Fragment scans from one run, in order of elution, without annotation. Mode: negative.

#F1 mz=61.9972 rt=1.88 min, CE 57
- 61.9882/100

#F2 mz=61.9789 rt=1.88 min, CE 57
- 61.9882/100

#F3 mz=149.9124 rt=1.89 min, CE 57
- 61.9884/5
- 87.9253/3
- 103.9202/100

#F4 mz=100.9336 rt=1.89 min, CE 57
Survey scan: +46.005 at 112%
- 68.3621/69
- 85.6291/74
- 89.5946/69
- 100.9329/100

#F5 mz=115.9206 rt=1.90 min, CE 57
- 50.6372/8
- 52.0884/7
- 61.3984/8
- 99.9258/54
- 115.9206/100

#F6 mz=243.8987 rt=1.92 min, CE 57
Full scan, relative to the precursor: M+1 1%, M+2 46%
- 61.9882/100
- 89.9254/2
- 103.9202/18
- 105.9182/4
- 105.9254/7
- 149.9125/2
- 151.9152/4
- 197.9067/21
- 213.9168/3
- 215.9201/13
- 243.8993/42

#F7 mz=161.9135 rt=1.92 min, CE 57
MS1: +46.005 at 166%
- 61.9883/19
- 99.9259/22
- 115.9207/100
- 161.9136/15

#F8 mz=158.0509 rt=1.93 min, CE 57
- 63.9623/58
- 82.0048/100
- 106.9311/2
- 114.0930/3

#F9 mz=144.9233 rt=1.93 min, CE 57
- 83.0504/24
- 101.0607/67
- 115.9205/100
- 126.0285/17

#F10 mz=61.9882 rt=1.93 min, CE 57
- 61.9882/100

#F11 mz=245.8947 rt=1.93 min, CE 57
- 61.9883/100
- 153.9087/2
- 199.9019/15
- 245.8947/35

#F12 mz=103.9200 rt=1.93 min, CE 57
- 64.9848/4
- 87.8644/4
- 87.9255/8
- 103.9203/100

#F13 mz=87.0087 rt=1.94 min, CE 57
- 52.2195/100

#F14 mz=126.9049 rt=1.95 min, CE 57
- 60.8947/1
- 66.3427/1
- 69.3975/1
- 76.5752/2
- 80.8577/2
- 94.2924/2
- 94.5610/1
- 104.9148/1
- 106.4969/2
- 108.5757/1
- 108.6187/2
- 126.9049/100

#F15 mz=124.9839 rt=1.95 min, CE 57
- 56.5598/56
- 61.9883/100
- 87.5110/69
- 88.5652/66
- 104.9158/81

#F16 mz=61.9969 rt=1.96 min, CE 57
- 61.9883/100

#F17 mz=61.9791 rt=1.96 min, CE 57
- 61.9882/100

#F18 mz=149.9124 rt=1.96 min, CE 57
- 61.9883/3
- 103.9202/100

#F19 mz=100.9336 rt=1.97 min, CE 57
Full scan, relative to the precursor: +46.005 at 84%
- 55.0618/40
- 59.3959/39
- 75.1175/38
- 100.9337/100

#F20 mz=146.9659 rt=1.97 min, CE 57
- 61.9883/100
- 87.9254/4
- 102.9490/5

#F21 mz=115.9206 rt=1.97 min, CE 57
- 84.8356/10
- 98.0258/10
- 98.4885/10
- 99.9258/91
- 115.9207/100

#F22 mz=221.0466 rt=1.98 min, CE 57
- 61.9884/100
- 69.1434/42
- 84.2212/41
- 84.6670/43
- 88.3289/41
- 98.2643/51
- 159.5679/42
- 177.1417/43

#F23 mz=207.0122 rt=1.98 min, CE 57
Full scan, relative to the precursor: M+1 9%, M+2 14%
- 61.9882/15
- 79.9574/34
- 103.9205/3
- 104.9214/3
- 114.9247/3
- 115.0551/6
- 116.9408/3
- 116.9957/3
- 129.0502/3
- 143.0503/33
- 160.9173/6
- 183.0348/3
- 207.0121/100

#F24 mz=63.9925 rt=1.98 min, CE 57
- 63.9623/3
- 63.9925/100

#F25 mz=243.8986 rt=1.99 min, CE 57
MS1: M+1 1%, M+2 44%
- 61.9882/100
- 103.9202/21
- 105.9183/3
- 105.9254/7
- 149.9138/2
- 151.9155/5
- 197.9068/18
- 213.9166/2
- 215.9201/9
- 243.8994/32

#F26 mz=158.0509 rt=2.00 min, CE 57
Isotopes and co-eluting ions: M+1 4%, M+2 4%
- 63.9624/49
- 82.0048/100
- 158.0508/4

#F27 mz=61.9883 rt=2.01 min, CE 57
- 61.9883/100

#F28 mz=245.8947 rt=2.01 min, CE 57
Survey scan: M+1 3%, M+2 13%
- 61.9883/100
- 63.9928/2
- 91.9212/3
- 199.9014/15
- 245.8947/37

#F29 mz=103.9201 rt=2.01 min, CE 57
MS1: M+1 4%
- 54.0087/4
- 73.0602/4
- 87.9253/7
- 103.9203/100

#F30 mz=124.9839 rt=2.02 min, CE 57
- 60.5736/75
- 61.9883/100
- 80.6945/73
- 96.9606/85

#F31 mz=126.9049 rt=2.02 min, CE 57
- 58.9849/1
- 126.9049/100

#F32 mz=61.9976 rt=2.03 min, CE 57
- 61.9882/100

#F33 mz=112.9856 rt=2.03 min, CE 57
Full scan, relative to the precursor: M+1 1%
- 68.9958/100
- 112.9855/4

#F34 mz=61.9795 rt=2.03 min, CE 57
- 61.9882/100

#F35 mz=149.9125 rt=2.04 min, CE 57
- 61.9884/5
- 87.9252/3
- 103.9202/100

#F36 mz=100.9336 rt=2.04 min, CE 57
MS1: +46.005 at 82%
- 90.9947/31
- 100.9336/100

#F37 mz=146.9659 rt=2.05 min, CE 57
- 61.9883/100
- 87.9249/3
- 102.9492/5

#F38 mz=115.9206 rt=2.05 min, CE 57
- 51.3575/11
- 67.9669/10
- 76.3711/10
- 88.1887/10
- 90.2677/10
- 99.9260/97
- 115.9207/100

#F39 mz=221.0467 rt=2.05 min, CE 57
- 53.2311/24
- 58.8262/25
- 61.9883/100
- 89.6537/25
- 217.1565/28

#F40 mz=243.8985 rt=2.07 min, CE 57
- 61.9883/100
- 103.9202/20
- 105.9182/3
- 105.9253/7
- 149.9130/2
- 151.9160/4
- 197.9069/19
- 213.9171/3
- 215.9202/12
- 243.8994/42

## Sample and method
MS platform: Thermo Q Exactive HF hybrid Orbitrap
Sample: run type: blank
Dataset: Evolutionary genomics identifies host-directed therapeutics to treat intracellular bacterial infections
